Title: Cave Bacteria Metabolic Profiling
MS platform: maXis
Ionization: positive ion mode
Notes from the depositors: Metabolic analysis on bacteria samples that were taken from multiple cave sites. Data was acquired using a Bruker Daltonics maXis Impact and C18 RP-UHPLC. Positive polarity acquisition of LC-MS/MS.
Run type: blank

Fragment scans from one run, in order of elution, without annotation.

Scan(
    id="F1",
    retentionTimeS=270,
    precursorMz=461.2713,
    masses=[86.061, 114.097, 163.108, 172.093, 173.007, 177.049, 182.076, 184.074, 195.075, 198.149, 225.101, 234.180, 245.013, 249.043, 254.113, 257.113, 266.112, 267.092, 268.116, 279.014, 279.121, 283.980, 299.052, 303.908, 317.017, 319.659, 320.121, 353.180, 357.960, 365.684, 366.213, 385.078, 414.120, 431.214, 440.655, 461.270],
    heights=[4, 5, 4, 4, 4, 4, 4, 4, 4, 4, 6, 4, 4, 4, 4, 4, 4, 4, 4, 4, 4, 4, 4, 4, 4, 4, 4, 5, 4, 5, 4, 4, 4, 4, 4, 100]
)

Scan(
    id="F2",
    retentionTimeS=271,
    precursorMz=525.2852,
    masses=[114.090, 115.022, 116.072, 120.084, 121.016, 127.089, 144.019, 155.115, 185.051, 223.092, 235.127, 273.103, 280.151, 292.927, 314.153, 317.070, 319.194, 321.107, 330.985, 331.969, 332.139, 337.128, 349.892, 357.986, 362.846, 373.914, 379.090, 381.265, 389.804, 397.320, 404.313, 413.259, 421.997, 423.754, 447.088, 525.287],
    heights=[10, 9, 10, 9, 9, 15, 11, 14, 10, 9, 13, 10, 9, 9, 10, 9, 9, 11, 10, 12, 9, 10, 10, 9, 10, 10, 11, 10, 10, 10, 11, 10, 10, 9, 11, 100]
)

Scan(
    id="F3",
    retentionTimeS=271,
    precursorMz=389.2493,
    masses=[75.973, 87.048, 95.061, 100.079, 116.992, 137.012, 149.024, 157.137, 162.000, 167.029, 168.096, 170.053, 172.950, 178.090, 198.001, 200.105, 205.178, 212.877, 219.073, 220.083, 226.137, 230.995, 236.985, 243.041, 243.095, 273.842, 283.094, 285.087, 303.119, 306.180, 319.961, 335.164, 358.091, 373.130, 387.235, 389.250],
    heights=[6, 9, 6, 5, 5, 5, 12, 5, 7, 6, 6, 5, 9, 6, 6, 6, 6, 5, 6, 6, 6, 6, 5, 6, 5, 6, 8, 6, 5, 6, 6, 5, 5, 6, 6, 100]
)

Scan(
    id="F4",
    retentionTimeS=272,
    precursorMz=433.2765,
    masses=[86.100, 105.033, 111.080, 115.084, 136.083, 161.061, 164.925, 165.127, 166.064, 209.109, 210.033, 211.031, 214.143, 222.078, 225.024, 237.137, 239.155, 241.052, 242.236, 255.064, 266.890, 277.165, 298.906, 301.073, 309.163, 316.087, 324.901, 325.000, 327.134, 331.093, 338.074, 351.113, 361.666, 365.076, 410.975, 433.277],
    heights=[10, 6, 7, 7, 6, 8, 8, 6, 6, 6, 7, 6, 8, 6, 6, 6, 8, 7, 7, 7, 7, 8, 7, 6, 6, 7, 8, 6, 8, 7, 6, 6, 6, 6, 6, 100]
)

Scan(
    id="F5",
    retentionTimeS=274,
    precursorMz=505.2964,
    masses=[75.020, 95.088, 129.104, 130.064, 136.113, 137.068, 142.086, 158.082, 172.099, 198.119, 211.160, 224.136, 229.094, 230.046, 239.983, 252.133, 257.125, 260.144, 261.096, 281.034, 288.028, 292.359, 318.150, 325.876, 332.092, 341.096, 361.863, 369.182, 380.679, 393.112, 400.258, 413.218, 446.097, 481.672, 502.306, 505.296],
    heights=[12, 14, 11, 12, 11, 11, 15, 11, 11, 12, 11, 12, 11, 10, 14, 13, 11, 11, 11, 11, 12, 13, 11, 14, 13, 14, 11, 14, 12, 11, 13, 14, 11, 11, 11, 100]
)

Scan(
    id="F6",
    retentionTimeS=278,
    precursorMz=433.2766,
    masses=[87.043, 90.974, 100.075, 107.051, 110.069, 130.048, 130.100, 139.086, 155.088, 157.104, 158.086, 168.039, 184.125, 186.026, 191.109, 198.125, 198.987, 199.026, 199.217, 201.056, 233.052, 239.127, 244.929, 261.971, 264.968, 273.145, 284.859, 292.974, 326.936, 364.435, 367.721, 371.240, 371.884, 381.723, 418.159, 433.277],
    heights=[10, 12, 10, 11, 12, 11, 10, 10, 13, 10, 13, 12, 12, 12, 12, 11, 11, 10, 12, 12, 10, 10, 11, 12, 10, 11, 10, 12, 10, 12, 13, 14, 12, 11, 11, 100]
)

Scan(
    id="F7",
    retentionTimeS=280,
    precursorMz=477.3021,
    masses=[84.962, 87.046, 118.070, 155.149, 170.006, 170.055, 173.000, 177.108, 189.143, 200.142, 202.018, 202.898, 214.053, 217.871, 232.122, 234.070, 237.133, 238.958, 252.164, 260.971, 291.147, 302.917, 311.081, 311.176, 313.287, 314.664, 345.993, 346.237, 350.891, 354.096, 360.065, 409.204, 447.744, 460.848, 475.227, 477.304],
    heights=[3, 4, 3, 4, 3, 4, 3, 5, 3, 3, 4, 3, 3, 3, 3, 3, 3, 3, 3, 3, 3, 3, 3, 3, 3, 3, 3, 3, 3, 4, 3, 3, 3, 3, 3, 100]
)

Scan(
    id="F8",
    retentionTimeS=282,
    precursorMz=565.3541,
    masses=[86.096, 89.063, 169.131, 172.950, 199.029, 221.122, 223.185, 226.125, 231.093, 236.097, 253.135, 257.078, 261.164, 271.109, 287.067, 301.919, 318.899, 331.225, 332.980, 334.015, 343.896, 357.238, 374.818, 379.814, 387.078, 405.145, 410.105, 414.159, 420.850, 424.000, 457.892, 481.123, 512.762, 528.217, 551.928, 565.356],
    heights=[9, 10, 13, 8, 8, 7, 7, 10, 8, 8, 7, 7, 7, 7, 8, 8, 7, 13, 9, 9, 9, 8, 8, 9, 9, 7, 9, 8, 7, 8, 7, 8, 7, 9, 8, 100]
)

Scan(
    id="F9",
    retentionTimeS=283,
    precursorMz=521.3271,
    masses=[48.966, 84.081, 89.060, 115.050, 147.108, 153.062, 171.029, 173.013, 195.078, 201.132, 213.092, 215.142, 224.160, 235.118, 238.071, 254.065, 257.081, 279.992, 288.886, 297.936, 305.918, 325.173, 329.255, 333.038, 335.168, 359.217, 362.427, 366.019, 367.439, 375.107, 379.060, 383.948, 448.051, 454.089, 486.257, 521.328],
    heights=[3, 3, 3, 3, 3, 5, 3, 3, 4, 3, 6, 4, 3, 4, 3, 3, 3, 3, 3, 3, 3, 4, 3, 5, 3, 3, 3, 3, 4, 3, 3, 3, 3, 4, 3, 100]
)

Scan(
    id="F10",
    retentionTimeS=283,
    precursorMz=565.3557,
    masses=[101.070, 172.104, 199.770, 207.076, 229.160, 231.084, 240.158, 245.978, 248.109, 252.171, 273.119, 275.068, 277.185, 278.152, 285.003, 291.093, 300.894, 320.114, 331.220, 333.242, 333.961, 341.049, 382.111, 382.978, 394.173, 405.069, 407.998, 409.397, 418.159, 441.161, 461.164, 468.097, 471.980, 503.086, 560.606, 565.356],
    heights=[5, 5, 5, 5, 6, 5, 5, 5, 6, 6, 5, 5, 6, 6, 6, 5, 5, 5, 6, 5, 5, 5, 5, 5, 5, 5, 6, 5, 5, 5, 5, 6, 5, 5, 5, 100]
)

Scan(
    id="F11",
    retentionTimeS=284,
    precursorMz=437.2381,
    masses=[79.030, 90.060, 110.071, 122.046, 122.095, 125.995, 136.075, 149.007, 150.059, 163.032, 175.145, 187.063, 188.063, 188.916, 189.083, 192.130, 199.068, 211.146, 216.957, 230.888, 240.093, 242.041, 247.102, 250.067, 254.116, 258.923, 264.893, 280.927, 281.928, 301.021, 325.084, 341.041, 351.045, 369.263, 392.234, 437.234],
    heights=[14, 10, 10, 12, 11, 11, 11, 13, 10, 10, 11, 10, 12, 10, 10, 10, 10, 10, 10, 12, 10, 10, 11, 10, 10, 11, 10, 11, 10, 10, 10, 10, 11, 11, 11, 100]
)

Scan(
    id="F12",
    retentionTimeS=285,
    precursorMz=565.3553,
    masses=[129.109, 141.067, 147.118, 150.069, 159.086, 172.088, 173.099, 184.106, 186.110, 187.110, 227.107, 233.122, 254.072, 257.157, 277.129, 286.182, 289.159, 289.917, 302.050, 310.219, 323.391, 351.177, 361.258, 363.006, 364.067, 395.429, 431.178, 443.155, 445.224, 473.000, 485.099, 486.176, 512.276, 524.250, 548.208, 565.354],
    heights=[3, 3, 3, 3, 3, 3, 3, 3, 3, 3, 3, 3, 3, 3, 3, 3, 3, 3, 3, 3, 3, 3, 4, 3, 3, 4, 3, 3, 3, 3, 3, 3, 3, 3, 3, 100]
)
